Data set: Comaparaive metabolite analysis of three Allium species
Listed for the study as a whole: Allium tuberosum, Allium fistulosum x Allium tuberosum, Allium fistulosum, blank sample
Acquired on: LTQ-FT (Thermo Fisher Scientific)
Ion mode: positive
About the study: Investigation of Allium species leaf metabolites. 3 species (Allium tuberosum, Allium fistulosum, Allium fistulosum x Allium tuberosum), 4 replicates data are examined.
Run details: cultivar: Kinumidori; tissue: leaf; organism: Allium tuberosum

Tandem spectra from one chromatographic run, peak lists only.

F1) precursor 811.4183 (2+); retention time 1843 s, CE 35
308.2169|2.8; 439.1815|2.2; 456.3096|2.3
666.0978|11.9; 666.9255|2.3; 680.0997|46.4
681.0190|10.3; 722.3428|5.9; 723.0787|10.0
727.7047|5.4; 736.6005|100.0; 737.5483|14.5
787.8723|10.9; 788.5676|11.1; 792.8479|2.5
793.5656|6.8; 801.6702|6.4; 994.4467|4.3
995.4270|2.8; 1065.5701|7.1; 1066.5002|3.8
1164.6003|17.8; 1165.6208|9.0; 1166.6281|3.1
1221.5438|6.6; 1222.5511|4.1

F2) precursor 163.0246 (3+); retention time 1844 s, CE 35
73.0540|25.5; 87.0873|7.7; 89.0788|3.5
91.0958|14.9; 93.1093|3.0; 102.9582|2.5
106.9955|2.7; 120.8912|100.0

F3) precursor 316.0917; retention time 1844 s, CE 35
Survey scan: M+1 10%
115.9846|9.6; 176.8889|4.9; 179.0139|5.1
187.1680|16.3; 203.0440|15.2; 226.1855|6.2
233.8170|21.7; 241.2653|14.2; 254.1399|6.5
255.3037|11.6; 256.0691|14.8; 257.2802|10.5
258.0542|7.5; 259.0688|10.1; 260.9837|72.3
269.2042|13.5; 271.1677|23.9; 272.8380|19.5
274.0241|5.6; 274.8750|33.0; 279.2011|12.9
282.0598|16.3; 283.1558|9.9; 288.8986|15.6
291.3154|5.4; 292.9812|11.8; 295.0854|21.3
297.2658|100.0; 298.2328|79.5; 299.2176|23.9
300.0794|16.7; 300.8480|5.9; 302.1768|9.3
304.2441|5.2; 307.0562|20.7; 307.9864|7.1

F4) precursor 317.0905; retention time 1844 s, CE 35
129.1691|6.0; 152.9759|4.6; 158.9400|3.3
175.1411|3.2; 187.1643|4.7; 200.2199|4.5
205.2490|4.5; 211.0442|6.0; 229.2427|5.6
243.1988|4.3; 256.2615|9.1; 259.1678|7.1
261.0878|29.0; 262.1349|8.2; 263.1154|3.9
264.0578|4.2; 271.1642|17.8; 273.1726|10.4
275.2210|11.7; 277.2379|4.4; 278.9439|5.9
281.2251|6.3; 285.1501|12.0; 287.2180|4.2
288.0665|4.7; 289.0569|11.3; 289.9764|10.3
293.6979|8.0; 294.3506|5.1; 297.0306|3.4
298.1902|48.5; 299.1573|100.0; 301.0321|19.9
302.0636|3.2; 308.1926|4.9; 309.3586|7.0

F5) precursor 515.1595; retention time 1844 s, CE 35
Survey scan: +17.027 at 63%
215.0057|2.4; 216.9716|6.5; 234.9767|5.4
241.0182|3.9; 258.8409|11.9; 277.0258|5.2
295.0297|45.8; 318.8729|78.7; 334.9980|9.3
337.0851|4.6; 353.1983|3.1; 360.9432|2.7
371.1019|24.3; 378.8953|100.0; 419.6758|2.1
453.9105|2.1; 454.9611|12.7; 455.9194|2.7
471.1723|2.9; 497.0743|2.2

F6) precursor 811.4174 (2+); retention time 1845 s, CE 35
308.2428|3.3; 439.2358|2.6; 456.3447|3.0
538.3279|3.7; 626.4534|2.1; 657.8153|2.6
666.0886|25.0; 667.0331|3.4; 680.1282|89.1
680.9511|16.0; 722.3688|10.5; 723.1934|11.6
727.6834|8.2; 728.6458|5.2; 736.4064|100.0
737.0093|92.2; 737.8419|9.1; 780.5490|3.0
788.1032|26.7; 788.9474|11.6; 792.8079|4.4
793.6108|11.9; 794.5545|3.4; 801.6970|8.7
994.4734|5.8; 995.4467|3.2; 1065.5526|10.8
1066.5778|7.3; 1164.5684|28.7; 1165.5780|15.3
1166.6331|6.5; 1221.6716|11.6; 1222.5603|7.3
1223.6792|2.0

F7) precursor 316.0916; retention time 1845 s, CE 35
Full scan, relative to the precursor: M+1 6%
127.0888|4.8; 133.1069|8.8; 141.8684|4.1
148.1431|6.1; 158.0279|4.0; 159.1937|4.5
178.1456|9.2; 203.2091|27.0; 204.1546|6.1
213.8728|6.1; 216.0052|5.2; 231.2458|4.8
243.2058|7.2; 246.9929|5.0; 250.2083|7.0
251.1753|4.9; 254.0446|6.2; 256.1835|7.5
257.9406|4.7; 260.9771|32.5; 268.2725|4.1
269.2756|4.2; 272.0626|11.2; 273.1218|50.4
273.8505|26.6; 274.8748|20.6; 279.0891|6.2
285.2340|5.1; 288.0736|60.4; 289.0336|6.2
292.9776|12.4; 295.7129|6.1; 297.2071|77.7
298.2021|100.0; 299.9719|13.2; 301.1586|7.8

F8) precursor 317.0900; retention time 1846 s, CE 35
121.9993|3.8; 192.0378|4.5; 193.1938|7.8
204.1067|4.6; 209.9804|6.3; 211.1974|6.4
245.1645|10.0; 247.2018|6.7; 248.1791|5.8
253.2521|15.8; 256.2665|5.5; 257.1064|8.4
259.0998|7.5; 260.8646|35.8; 262.0135|21.9
269.1590|5.9; 271.1702|45.7; 273.0791|35.0
274.0647|8.1; 275.9874|8.2; 279.1049|28.0
280.1808|7.7; 281.2755|16.4; 286.2338|7.8
286.9872|4.2; 288.2786|13.0; 293.6917|31.7
295.0302|10.1; 297.1339|5.0; 298.2952|38.4
299.1586|100.0; 300.8940|33.2; 302.2072|6.5
305.3193|3.6; 307.2708|7.5; 310.7047|5.5

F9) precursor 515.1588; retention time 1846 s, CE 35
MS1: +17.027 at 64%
175.0043|2.1; 214.9384|2.4; 216.9836|7.4
229.0477|2.4; 235.0203|7.8; 241.0192|4.0
258.9775|10.0; 276.9091|5.9; 295.1232|52.3
300.9380|4.4; 318.9054|84.6; 322.9507|2.1
335.0065|9.8; 336.8961|4.6; 353.1529|2.6
361.0231|2.7; 371.0687|22.6; 378.9190|100.0
395.0602|2.1; 454.2283|2.3; 455.0712|10.8
455.8926|4.1; 496.9915|4.6; 500.9914|2.7

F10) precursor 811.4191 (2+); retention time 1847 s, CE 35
308.1916|5.4; 439.2614|2.4; 456.3181|3.0
538.3746|3.5; 555.3621|2.2; 666.1049|18.7
667.1338|3.7; 679.8172|46.6; 680.5623|52.7
722.6397|18.6; 723.4675|5.2; 727.7794|7.9
728.4987|3.7; 736.3395|100.0; 737.0784|96.8
737.9688|5.2; 780.3289|2.1; 788.1623|32.4
789.1746|7.9; 793.2313|13.6; 794.2781|5.0
801.6420|8.1; 994.5577|7.6; 995.5007|2.6
1065.5151|12.5; 1066.5594|6.9; 1136.6569|2.0
1164.5725|25.8; 1165.5530|16.1; 1166.6149|4.4
1221.6189|12.3; 1222.6489|6.7; 1223.6317|3.0

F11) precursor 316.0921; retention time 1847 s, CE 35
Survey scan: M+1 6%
128.9640|7.0; 151.1438|7.5; 158.0770|13.8
177.1722|50.6; 186.0641|9.4; 187.0426|6.5
199.1687|19.0; 203.2268|33.0; 204.0383|12.8
223.8253|8.7; 233.0096|8.4; 238.0050|9.2
239.1808|19.8; 243.0453|28.8; 244.2072|15.9
247.0037|12.2; 252.0411|10.8; 253.9865|13.9
255.0623|18.9; 256.2573|14.7; 261.0593|100.0
270.0424|20.0; 272.8181|22.0; 274.2531|24.2
275.0680|32.0; 283.3175|37.0; 288.2303|50.0
289.0162|7.4; 293.1389|26.6; 297.2760|90.6
298.2144|45.7; 300.0881|37.4; 301.7507|8.7
303.7018|14.3; 306.2053|18.5; 311.9350|6.9

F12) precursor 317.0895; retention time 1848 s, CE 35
119.0793|6.1; 161.1599|7.4; 170.1585|5.3
174.9173|5.8; 201.2526|6.1; 202.2333|4.5
204.1441|14.1; 241.2136|8.2; 242.0915|9.1
242.9697|3.9; 247.0325|8.0; 256.2968|4.7
257.0820|21.3; 261.1253|36.2; 262.1143|18.2
267.2379|10.7; 271.1620|25.4; 273.2195|13.2
274.1581|22.9; 275.2955|9.0; 276.1652|6.5
277.9735|6.2; 279.0702|9.1; 280.2642|12.7
283.9771|7.8; 288.0976|10.2; 289.2901|7.0
294.2083|7.7; 294.9566|4.0; 297.1229|9.7
298.3048|30.7; 299.1553|100.0; 301.0902|11.8
307.2898|13.2; 310.8838|5.2; 314.0552|9.7

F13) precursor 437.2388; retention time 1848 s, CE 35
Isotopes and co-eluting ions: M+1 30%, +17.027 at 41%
150.9843|10.5; 286.2622|17.2; 296.2202|12.2
303.3171|14.5; 322.2593|16.3; 325.1573|10.1
328.1169|13.3; 333.0676|14.5; 337.0407|20.5
346.9083|31.5; 348.8613|10.3; 361.1584|8.5
362.9472|10.5; 365.3048|9.2; 375.3773|9.4
379.0038|10.3; 381.1399|48.2; 382.2896|9.9
391.1436|61.7; 393.1363|18.0; 394.0208|27.0
396.1869|25.9; 400.3787|10.5; 405.0962|12.5
407.8123|20.2; 410.0432|10.7; 411.9650|17.2
414.4690|14.4; 418.0633|20.1; 419.1465|100.0
420.0932|15.0; 420.9309|42.3; 422.0430|24.5
423.0454|34.4; 428.2020|43.8; 434.1435|19.5

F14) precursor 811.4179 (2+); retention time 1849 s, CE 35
308.1811|6.7; 439.1719|2.2; 456.2134|2.9
538.3879|2.9; 555.3873|2.1; 611.4818|3.1
666.0335|16.8; 667.0395|3.4; 671.8593|2.1
679.8826|49.3; 680.5455|50.5; 681.5066|2.8
682.5966|2.6; 722.6288|27.2; 723.6745|3.9
727.7844|7.0; 736.4209|100.0; 737.0255|98.1
737.9575|5.8; 788.1147|34.2; 788.9330|7.0
793.2764|10.8; 794.0671|11.5; 801.8215|11.2
994.4402|6.8; 995.4500|3.7; 1065.5311|9.1
1066.4880|6.5; 1136.6899|2.2; 1164.5474|23.4
1165.4824|16.8; 1166.3818|5.6; 1221.6069|11.2
1222.6086|8.2; 1223.7639|4.6

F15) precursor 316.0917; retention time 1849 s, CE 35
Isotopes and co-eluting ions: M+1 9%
117.0700|7.7; 119.1075|10.0; 137.1641|8.4
177.1181|13.7; 197.9317|6.2; 203.0927|11.1
219.2392|16.9; 225.7933|7.3; 229.1011|8.0
232.1226|21.9; 233.2130|6.4; 237.1250|14.1
255.2064|11.9; 256.0425|10.5; 259.2139|8.8
261.0004|87.1; 269.0876|19.3; 270.0692|37.3
271.1550|21.2; 272.0828|20.7; 273.0304|40.4
275.0771|25.3; 277.1186|13.1; 279.1731|16.3
281.7334|18.3; 286.0320|7.2; 287.0903|18.8
289.1524|12.2; 293.0390|14.8; 295.9382|10.9
298.2706|100.0; 299.7112|37.3; 300.9642|12.0
306.2621|29.9; 307.1547|20.2; 313.0326|11.0

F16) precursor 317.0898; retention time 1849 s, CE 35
121.1375|4.4; 151.1165|9.7; 165.2163|4.7
187.1763|4.5; 199.0157|7.6; 203.2180|12.4
209.1066|4.8; 213.0288|11.2; 215.1603|13.1
223.0288|10.7; 227.0594|4.0; 237.2401|5.2
243.2411|16.9; 248.2271|7.1; 251.8517|10.6
253.1431|10.3; 257.2103|9.9; 259.2744|4.5
259.9740|7.2; 260.9893|34.7; 264.2000|6.6
267.1971|4.6; 271.1742|45.2; 272.1119|13.5
273.0815|27.7; 274.2149|9.1; 275.2408|7.6
275.8544|4.0; 278.9565|11.6; 288.6843|31.6
293.9811|13.0; 294.6893|4.1; 299.1779|100.0
301.0736|10.0; 303.1088|11.5; 305.7037|6.0

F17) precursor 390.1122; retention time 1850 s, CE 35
145.8674|3.9; 177.1511|4.5; 229.1922|4.6
231.1367|8.7; 234.1412|8.8; 238.8739|8.7
251.0569|7.2; 279.0620|6.6; 284.2093|4.4
297.9658|12.4; 301.1073|4.5; 307.9437|75.0
313.0122|4.9; 318.3181|10.9; 321.2309|6.2
322.1045|19.2; 326.8750|12.1; 333.8140|21.5
335.0433|3.6; 340.7792|24.9; 344.1223|13.5
349.0865|19.3; 349.8704|5.3; 353.9031|18.6
357.7462|8.6; 362.1126|5.8; 363.9966|3.9
366.7480|6.3; 371.4255|57.9; 372.3028|100.0
373.4429|18.4; 376.2213|7.1; 380.7520|17.8
382.0623|5.4; 385.0035|4.6; 387.2616|3.8

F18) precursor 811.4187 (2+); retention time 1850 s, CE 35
308.2385|2.3; 456.3030|2.0; 666.0709|12.4
666.9925|2.9; 679.9191|29.2; 680.5463|27.6
681.4274|2.3; 722.7047|12.3; 727.8159|4.1
736.5988|100.0; 737.4893|18.1; 787.8249|9.3
788.5808|13.7; 793.1011|7.4; 794.0758|5.1
801.7193|5.9; 994.5042|3.6; 995.5554|2.1
1065.5383|7.4; 1066.5848|3.8; 1164.5115|15.7
1165.5479|9.0; 1166.5278|3.2; 1221.6460|7.0
1222.6289|4.2

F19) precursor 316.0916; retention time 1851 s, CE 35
132.9883|13.1; 151.0248|10.1; 158.0923|10.4
170.9330|7.4; 180.1237|10.2; 185.2264|9.7
200.1604|7.6; 205.1460|7.8; 206.1220|18.8
208.1462|8.4; 219.2778|17.5; 228.7775|12.2
237.1233|11.1; 240.2287|7.9; 249.9677|11.2
254.7955|18.6; 258.1314|8.4; 260.1123|16.1
261.0718|50.8; 270.2311|7.7; 273.1599|63.2
274.1003|20.0; 275.0751|33.5; 279.1199|27.5
280.1060|18.7; 282.1716|8.6; 284.2002|8.5
286.9192|13.1; 288.1065|30.4; 290.8929|10.6
293.1062|20.0; 296.1874|12.6; 297.3637|100.0
298.2401|46.0; 308.6902|14.1; 312.9616|11.6

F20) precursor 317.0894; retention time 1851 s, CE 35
133.1454|6.3; 133.9902|4.6; 145.1149|8.1
170.0162|8.5; 173.9513|5.6; 193.0630|14.0
204.1355|10.4; 210.9020|5.2; 221.2317|4.7
233.2531|6.9; 242.1898|9.0; 243.0271|7.6
245.0701|5.3; 253.1267|7.0; 258.9420|8.1
261.1531|46.7; 262.0878|15.4; 271.2020|28.5
273.2211|54.2; 274.0873|16.1; 275.2829|14.6
275.9273|5.5; 277.1029|17.3; 279.0532|4.9
280.1775|10.5; 284.1009|5.2; 285.3040|24.0
288.7707|21.0; 289.7812|30.9; 290.8393|8.9
292.0829|5.7; 298.3522|81.0; 299.0911|100.0
300.9460|19.0; 309.1167|8.7; 314.0455|4.6

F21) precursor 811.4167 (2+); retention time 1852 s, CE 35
308.2496|2.7; 456.2003|2.3; 666.1033|10.5
680.1078|44.6; 681.0366|8.5; 722.4365|8.2
723.2271|6.0; 727.7163|3.8; 736.5849|100.0
737.4644|16.3; 780.4507|2.0; 788.1025|15.5
788.9923|4.3; 793.4046|4.7; 794.1979|4.9
801.7267|6.5; 994.4516|3.1; 1065.4634|7.3
1066.5361|4.5; 1164.5647|16.8; 1165.5881|10.3
1166.4775|2.9; 1221.5494|6.4; 1222.5822|4.2

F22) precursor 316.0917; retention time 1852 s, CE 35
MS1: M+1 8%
121.0736|9.7; 133.0535|7.4; 148.0040|6.3
148.8314|7.1; 171.1111|7.0; 177.1816|10.1
186.1548|5.6; 188.8157|7.9; 227.1212|40.9
228.8158|21.7; 230.0656|5.6; 244.1606|9.0
244.8570|6.8; 249.9276|12.6; 253.1349|5.1
259.1701|12.2; 261.0538|100.0; 266.2219|6.4
269.9950|34.8; 271.0366|12.0; 271.9256|17.9
273.0273|39.9; 274.1308|34.0; 275.0980|35.4
279.1954|15.9; 280.0820|12.4; 288.1501|31.3
290.7859|6.8; 295.2774|27.9; 296.1688|10.5
297.3216|73.1; 298.2595|35.7; 298.9557|21.3
300.1019|19.5; 301.0329|17.3; 313.1715|11.9

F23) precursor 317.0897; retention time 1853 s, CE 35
151.0540|7.6; 189.2203|6.4; 203.0794|7.8
211.0628|9.8; 220.7498|14.5; 222.7769|6.6
225.0874|5.7; 226.7701|5.8; 233.1409|15.1
237.2371|11.6; 238.7781|16.9; 241.9525|9.3
243.1003|12.7; 247.2252|10.0; 251.9879|11.6
253.2159|15.2; 255.0773|14.0; 257.2295|10.4
260.9584|60.4; 262.0029|14.5; 269.0622|5.7
271.1508|33.1; 274.1117|5.3; 275.1257|15.8
276.0465|12.5; 277.1418|9.8; 285.0840|8.6
289.3187|13.1; 290.0772|7.7; 294.3234|13.4
296.9434|5.2; 299.1632|100.0; 301.0022|9.5
302.3018|5.4; 309.1159|11.8; 313.2584|7.3

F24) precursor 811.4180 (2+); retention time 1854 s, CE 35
308.2884|3.1; 456.3109|2.6; 666.1498|12.8
680.0765|50.2; 681.0239|10.6; 722.4092|8.5
723.0453|8.6; 727.7137|4.5; 736.5823|100.0
737.5571|13.3; 788.1013|20.0; 789.0319|4.5
793.6082|7.5; 801.7126|7.4; 994.4124|4.1
1065.4677|5.5; 1066.4958|3.5; 1164.5546|15.3
1165.6086|10.8; 1166.6252|3.0; 1221.6455|6.5
1222.6198|4.4

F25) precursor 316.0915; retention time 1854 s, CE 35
105.9978|6.8; 114.0365|9.0; 120.9923|7.8
145.1742|8.2; 200.1417|5.3; 206.0248|14.3
212.0865|7.3; 215.1716|7.6; 218.1490|17.2
219.2231|7.4; 224.2013|7.4; 240.2241|6.8
242.1756|11.2; 243.2746|9.0; 244.0789|12.5
245.2311|9.6; 250.2676|6.3; 253.0480|8.6
260.8844|59.9; 269.2577|10.5; 271.9338|5.7
273.2689|54.8; 274.3139|22.8; 275.1535|83.3
275.9709|11.6; 279.1562|28.2; 282.1933|7.5
288.3061|12.3; 289.1400|25.4; 290.0167|17.9
295.8763|5.8; 297.1712|54.7; 298.1062|100.0
300.6969|5.9; 301.3291|12.0; 307.2192|12.4

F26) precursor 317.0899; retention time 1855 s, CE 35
161.1377|8.7; 192.7980|13.1; 199.1880|3.9
201.0248|7.9; 222.1831|8.1; 222.8989|3.6
224.7856|4.9; 241.1505|6.9; 242.0772|3.9
242.9180|7.5; 244.2272|3.5; 245.0930|4.6
250.9740|7.0; 252.9466|17.8; 256.0175|6.9
257.1088|12.3; 259.3247|9.7; 261.0739|46.9
261.8882|7.5; 263.0692|6.7; 270.9636|54.1
273.0980|30.1; 274.1307|11.7; 276.2151|10.0
279.3452|36.4; 281.3211|9.7; 282.2334|4.0
285.0361|10.2; 290.1371|13.8; 294.6843|7.9
298.3312|100.0; 299.2969|64.0; 300.9656|29.7
302.1913|4.9; 307.9370|29.6; 312.8517|6.2

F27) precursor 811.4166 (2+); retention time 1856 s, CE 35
308.2517|2.6; 439.2363|2.0; 666.0457|13.4
666.9172|2.2; 679.8367|23.4; 680.5187|31.9
722.6694|11.7; 723.5549|3.4; 727.7785|4.0
736.6197|100.0; 737.5239|14.6; 788.1028|18.0
789.0130|4.3; 792.9130|3.2; 793.6591|8.5
794.4539|2.2; 801.7127|5.5; 994.5225|4.0
1065.5486|7.0; 1066.5073|3.6; 1164.5332|17.4
1165.5569|10.0; 1166.7361|2.6; 1221.6335|6.7
1222.6750|4.6

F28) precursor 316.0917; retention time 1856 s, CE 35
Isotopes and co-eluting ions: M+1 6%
124.0114|5.6; 162.1771|13.5; 177.1422|17.0
187.2104|6.2; 188.1844|12.2; 189.2169|5.5
197.1550|5.1; 203.1326|13.8; 215.0508|4.7
237.2265|4.5; 238.1169|14.5; 244.1701|8.6
252.9648|6.5; 255.0635|12.4; 258.1200|15.8
259.1205|4.9; 260.9766|38.1; 262.1206|8.0
269.1320|16.0; 270.0985|20.1; 272.2804|35.1
273.1947|22.9; 274.9295|42.1; 279.1576|30.8
286.1840|9.4; 287.1042|5.3; 288.0353|27.1
288.9921|6.5; 289.9541|11.1; 292.8834|9.0
297.2678|100.0; 298.1960|41.5; 300.1436|13.1
301.1755|7.5; 305.0222|4.6; 306.7018|13.0

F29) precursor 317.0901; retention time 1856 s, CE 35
151.9691|3.3; 173.1492|5.4; 193.0733|5.0
204.2614|5.8; 210.7684|3.1; 213.1286|3.3
229.1757|6.8; 235.7747|4.3; 237.8836|23.5
239.1754|4.9; 241.0345|6.7; 242.8434|23.2
253.0566|4.3; 254.2975|6.3; 256.0273|18.7
257.1890|6.5; 259.3054|3.8; 260.9156|26.5
262.0480|5.2; 271.2522|32.8; 273.2763|11.3
274.2097|8.8; 275.9926|6.3; 277.0711|8.5
278.9410|9.6; 280.8793|6.5; 285.2489|5.1
289.0623|23.1; 294.1777|6.6; 295.9017|3.2
298.1602|48.9; 299.0566|100.0; 300.1538|5.3
301.1663|10.0; 302.7704|10.2; 313.9845|3.7

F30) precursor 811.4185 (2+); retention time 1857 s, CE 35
308.2705|2.5; 456.1949|2.2; 538.2910|2.1
666.0956|10.2; 680.0526|46.0; 681.0490|11.4
722.6947|14.5; 723.6741|3.7; 727.8530|5.1
736.5903|100.0; 737.4964|18.8; 787.8608|11.6
788.5537|9.9; 793.2084|8.2; 794.0286|4.6
801.6847|6.5; 994.4497|3.6; 1065.4548|7.1
1066.4885|3.7; 1164.5154|14.8; 1165.5825|10.0
1166.5725|3.6; 1221.6079|5.5; 1222.6044|4.8

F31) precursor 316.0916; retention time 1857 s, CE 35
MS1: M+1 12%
119.0958|19.6; 121.0666|22.8; 133.1056|11.2
147.1409|20.1; 174.0271|12.3; 186.1911|9.9
188.2017|17.5; 206.2131|36.6; 211.0121|17.3
227.1133|22.3; 234.2824|32.9; 248.0739|14.1
250.8246|13.4; 255.1759|24.7; 258.0756|30.0
259.0681|17.7; 261.0779|88.9; 267.9605|51.0
269.2066|16.9; 269.9743|35.4; 272.0157|18.8
273.0152|78.2; 274.0951|43.1; 275.1238|51.5
279.2691|33.6; 280.1006|11.6; 281.2530|24.0
284.1295|13.6; 287.9520|75.5; 292.8550|23.2
296.0067|29.9; 298.2375|100.0; 300.0199|78.6
301.2719|87.0; 304.9799|35.7; 307.9140|34.5

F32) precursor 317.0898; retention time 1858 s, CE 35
109.1026|7.0; 204.8646|5.3; 215.9990|2.5
227.1986|6.1; 229.1628|12.3; 237.1848|5.5
237.9297|5.9; 241.8336|7.8; 242.9124|18.8
246.2927|2.5; 257.1095|4.6; 260.2794|5.4
261.1147|32.9; 262.1140|21.6; 271.1191|25.2
272.2590|3.0; 273.2910|26.3; 274.2061|4.6
275.2202|3.5; 276.0151|5.9; 277.0479|4.8
278.1545|13.3; 279.2200|9.8; 281.3010|4.4
285.1589|10.1; 288.2331|6.7; 289.1306|10.0
289.8499|9.7; 294.2455|12.4; 294.9353|4.4
298.2471|18.1; 299.0023|100.0; 301.0031|17.0
307.3093|22.8; 308.0370|13.4; 309.1490|2.7

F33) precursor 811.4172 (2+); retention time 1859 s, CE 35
308.2399|2.6; 666.1001|11.5; 667.0432|2.4
680.1047|44.5; 680.9803|8.6; 722.5986|9.4
723.5143|2.0; 728.0897|3.8; 736.6180|100.0
737.5461|12.9; 788.0646|19.0; 788.9373|3.0
793.4658|7.2; 802.0583|4.2; 994.4894|4.2
1065.4658|6.8; 1066.5264|3.2; 1164.5458|15.0
1165.6006|8.6; 1166.4839|3.2; 1221.5137|6.0
1222.5967|4.1

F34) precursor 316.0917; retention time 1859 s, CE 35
152.0583|6.0; 176.1782|9.7; 190.0658|4.9
191.9773|4.3; 218.0720|16.1; 227.2456|11.8
231.0503|10.5; 233.1207|5.2; 233.9241|4.3
235.7867|5.9; 242.0363|9.9; 251.9888|6.1
255.1306|9.4; 259.2775|3.7; 261.0151|90.9
264.8169|5.1; 270.2689|12.1; 273.0679|34.6
274.0512|16.6; 275.0468|27.3; 279.1331|22.1
280.3335|4.3; 281.1316|9.2; 283.3091|16.7
284.2276|11.4; 285.0648|6.0; 286.1014|15.9
291.0845|5.4; 293.0534|5.9; 297.2400|100.0
298.2950|69.0; 301.3755|17.6; 302.3267|6.9
305.1281|6.0; 306.0715|9.6; 306.8320|35.0

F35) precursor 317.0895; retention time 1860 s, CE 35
143.0435|7.0; 153.0988|5.2; 160.8918|5.4
185.0137|5.0; 203.1222|16.5; 218.8239|5.7
228.0947|5.5; 229.0102|12.1; 230.9624|5.9
232.0586|4.1; 237.1967|20.2; 237.9689|17.6
242.7993|16.5; 244.0619|5.9; 253.1493|13.1
256.1526|4.3; 256.7797|5.1; 261.0732|49.9
262.0028|14.5; 271.1007|42.6; 272.8568|18.9
274.2906|23.1; 275.1160|16.4; 276.0227|13.7
277.0764|4.0; 278.0113|4.7; 279.9147|14.9
281.1725|9.8; 289.1364|11.9; 299.1871|100.0
301.1097|19.2; 302.8911|5.4; 307.8264|5.3
309.1905|11.7; 313.7090|15.9; 315.2289|4.6

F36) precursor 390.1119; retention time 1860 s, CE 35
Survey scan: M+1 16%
205.9336|9.6; 216.1190|15.7; 227.2074|19.0
251.2023|10.9; 269.8105|14.2; 282.8067|9.4
296.7810|11.5; 300.3425|9.0; 308.0518|100.0
311.0281|14.3; 312.7506|14.5; 317.1545|12.3
321.7209|21.5; 324.2084|15.6; 327.2619|21.1
329.3378|12.9; 335.0113|10.2; 335.9807|14.3
343.3914|33.3; 344.0635|33.7; 344.9510|36.4
345.7930|21.0; 349.0888|38.8; 354.0016|11.1
358.0396|48.1; 361.6907|9.8; 364.2220|8.7
366.2386|12.2; 370.4000|18.8; 371.2022|43.2
372.2611|99.8; 374.0429|13.2; 374.9015|23.3
375.8525|26.8; 378.9337|9.7; 380.7504|12.9

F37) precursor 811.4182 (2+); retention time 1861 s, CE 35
456.3785|2.5; 665.8102|5.3; 666.5659|7.8
671.1932|2.1; 680.1047|53.0; 681.0667|7.5
722.3701|8.2; 723.1826|10.6; 727.6955|3.9
736.6131|100.0; 737.5577|19.0; 787.8685|11.1
788.5901|14.4; 793.2057|8.2; 794.0355|3.4
801.7353|5.8; 994.3649|3.9; 995.5065|2.3
1065.4189|7.7; 1066.4607|3.6; 1164.5513|12.9
1165.5488|9.5; 1166.6001|4.2; 1221.6031|7.5
1222.6635|5.8

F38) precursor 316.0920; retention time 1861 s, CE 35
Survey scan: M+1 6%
149.0656|8.1; 160.0395|5.6; 163.0774|4.7
185.1273|23.9; 189.2069|3.2; 199.9922|6.9
214.0529|5.0; 218.2164|8.1; 220.2000|9.9
225.1865|4.0; 240.8594|2.7; 242.0584|3.0
243.8681|5.9; 251.0159|3.0; 252.1452|3.2
257.0614|3.8; 258.1776|2.8; 259.1396|6.8
260.1857|3.5; 261.0999|43.9; 269.0173|5.9
270.0474|10.2; 273.1027|25.4; 274.1319|13.4
275.0762|42.9; 283.9764|6.4; 286.0281|15.7
286.9442|5.1; 288.1428|15.0; 294.8423|5.0
297.1709|100.0; 297.9528|37.8; 301.7010|12.2
306.7571|2.9; 307.9227|2.8; 311.1779|5.0

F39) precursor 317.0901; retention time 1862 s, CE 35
162.1551|6.3; 181.1674|4.6; 196.2402|5.5
207.0295|9.3; 217.2584|5.2; 223.1615|6.6
230.9444|5.1; 233.7623|6.3; 236.9843|10.7
237.8963|16.9; 239.0127|5.0; 246.1605|3.8
253.2130|8.9; 258.9027|8.2; 261.0153|35.9
267.1836|6.3; 269.2692|4.1; 270.9103|37.5
272.9661|17.9; 273.9462|8.3; 276.0147|19.3
276.9736|4.7; 278.9789|7.3; 280.9777|16.5
284.1088|7.6; 285.2174|6.2; 289.2801|6.1
294.8983|5.4; 296.0353|4.3; 297.0976|6.1
298.2584|21.8; 299.1930|100.0; 302.1663|12.6
304.9909|8.8; 307.1953|12.6; 311.7136|6.0

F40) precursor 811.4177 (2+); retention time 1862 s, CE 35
308.2871|2.5; 538.3752|2.2; 666.0750|12.7
680.0541|46.0; 681.0295|8.4; 722.4631|7.3
723.0991|6.9; 727.7648|5.6; 736.5638|100.0
737.6397|17.2; 788.1197|18.1; 788.9449|4.5
793.0431|4.5; 793.7400|4.1; 801.6793|4.8
994.4880|3.4; 1065.5043|7.4; 1066.4790|3.4
1164.5526|14.8; 1165.5425|8.8; 1166.7139|2.2
1221.6443|6.7; 1222.5480|4.2
